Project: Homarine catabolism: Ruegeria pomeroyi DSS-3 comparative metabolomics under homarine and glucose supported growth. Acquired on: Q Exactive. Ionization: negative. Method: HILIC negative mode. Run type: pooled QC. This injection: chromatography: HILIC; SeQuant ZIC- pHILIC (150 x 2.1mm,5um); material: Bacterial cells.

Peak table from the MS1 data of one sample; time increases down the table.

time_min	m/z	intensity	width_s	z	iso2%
17.94	132.0386	3.8e4	10	-	-
17.94	241.0841	3.7e4	15	-	-
17.94	152.0820	3.6e4	15	-	-
17.94	112.0504	3.5e4	17	-	-
17.94	94.0398	3.4e4	23	-	-
17.94	151.0696	3.1e4	9	-	-
17.94	147.0189	3.1e4	6	-	-
17.94	123.0664	3.1e4	5	-	-
17.94	82.9596	3.1e4	11	-	-
17.95	174.0664	8.0e4	14	-	-
17.95	119.0602	7.1e4	16	-	-
17.95	108.0384	7.0e4	24	-	-
17.95	154.0612	6.1e4	18	-	-
17.95	132.0192	5.5e4	15	-	-
17.95	217.0725	4.4e4	34	-	-
17.95	185.0461	4.0e4	31	-	-
17.95	143.0352	3.8e4	15	-	-
17.95	188.0933	3.6e4	23	-	-
17.97	214.0810	6.1e4	16	-	-
17.97	230.1044	5.6e4	19	-	-
17.97	168.0770	5.0e4	15	-	-
17.97	232.9241	4.5e4	116	-	-
17.97	199.0618	4.3e4	60	-	-
17.97	229.0838	3.2e4	24	-	-
17.97	223.0733	3.1e4	8	-	-
17.97	155.0452	3.0e4	29	-	-
17.97	149.0823	3.0e4	10	-	-
17.99	96.0078	9.5e4	98	-	-
17.99	133.9840	8.6e4	177	-	-
17.99	190.9179	3.6e4	7	-	-
17.99	171.1017	3.3e4	8	-	-
18.00	95.9789	1.8e5	152	-	-
18.00	178.0614	1.1e5	8	-	-
18.00	159.0302	6.5e4	11	-	-
18.00	76.0027	5.5e4	15	-	-
18.00	232.0836	5.1e4	22	-	-
18.00	219.0883	4.8e4	22	-	-
18.00	222.9145	4.8e4	25	-	-
18.00	93.0445	4.3e4	15	-	-
18.00	71.0125	3.8e4	22	-	-
18.00	156.0405	3.8e4	15	-	-
18.00	115.0501	3.7e4	25	-	-
18.00	221.1542	3.0e4	10	-	-
18.02	61.0007	2.6e5	48	-	-
18.02	65.9972	2.5e5	31	-	-
18.02	111.0551	2.1e5	27	-	-
18.02	97.0394	1.6e5	68	-	-
18.02	111.0187	1.4e5	31	-	-
18.02	137.0345	1.4e5	74	-	-
18.02	140.0455	1.3e5	22	-	-
18.02	69.0081	9.1e4	24	-	-
18.02	61.0149	7.3e4	21	-	-
18.02	135.0301	6.9e4	18	-	-
18.02	193.0724	6.3e4	19	-	-
18.02	94.0034	6.2e4	18	-	-
18.02	61.0039	5.4e4	22	-	-
18.02	84.0271	5.3e4	17	-	-
18.02	207.0882	4.6e4	26	-	-
18.02	176.0569	4.4e4	29	-	-
18.02	168.0406	4.3e4	12	-	-
18.02	150.9584	4.0e4	23	-	-
18.02	61.0264	3.7e4	17	-	-
18.02	157.0112	3.5e4	9	-	-
18.02	189.0411	3.4e4	11	-	-
18.02	119.0351	3.3e4	20	-	-
18.03	235.1210	5.1e4	29	-	-
18.03	213.0881	4.8e4	23	-	-
18.03	199.0731	4.2e4	40	-	-
18.03	170.0462	3.3e4	19	-	-
18.05	146.0237	3.0e4	11	-	-
18.06	61.0360	7.8e4	8	-	-
18.06	167.0566	4.6e4	19	-	-
18.06	149.0346	3.5e4	26	-	-
18.06	112.0027	3.2e4	18	-	-
18.08	329.0303	4.5e4	14	-	-
18.08	61.0075	3.0e4	7	-	-
18.09	166.9565	3.3e4	47	-	-
18.11	115.0289	4.6e4	57	-	-
18.11	97.0031	4.5e4	9	-	-
18.11	190.0613	3.0e4	7	-	-
18.17	191.9749	3.5e4	87	-	-
18.19	61.0167	5.6e4	19	-	-
18.19	156.9388	3.3e4	51	-	-
18.21	182.0563	4.1e4	25	-	-
18.21	149.0539	4.0e4	34	-	-
18.21	99.0551	3.6e4	49	-	-
18.21	117.0446	3.4e4	26	-	-
18.22	213.0885	4.5e4	10	-	-
18.22	169.0510	4.0e4	75	-	-
18.22	122.0712	3.0e4	10	-	-
18.22	79.0289	3.0e4	5	-	-
18.24	227.2967	4.4e4	40	-	-
18.25	61.0167	7.8e4	5	-	-
18.25	174.9735	4.6e4	135	-	-
18.35	214.0800	7.4e4	44	-	-
18.36	84.0442	3.1e4	8	-	-
18.38	76.9901	1.6e5	283	-	-
18.38	115.0056	3.7e4	36	-	-
18.38	93.0275	3.0e4	9	-	-
18.38	83.0318	3.0e4	18	-	-
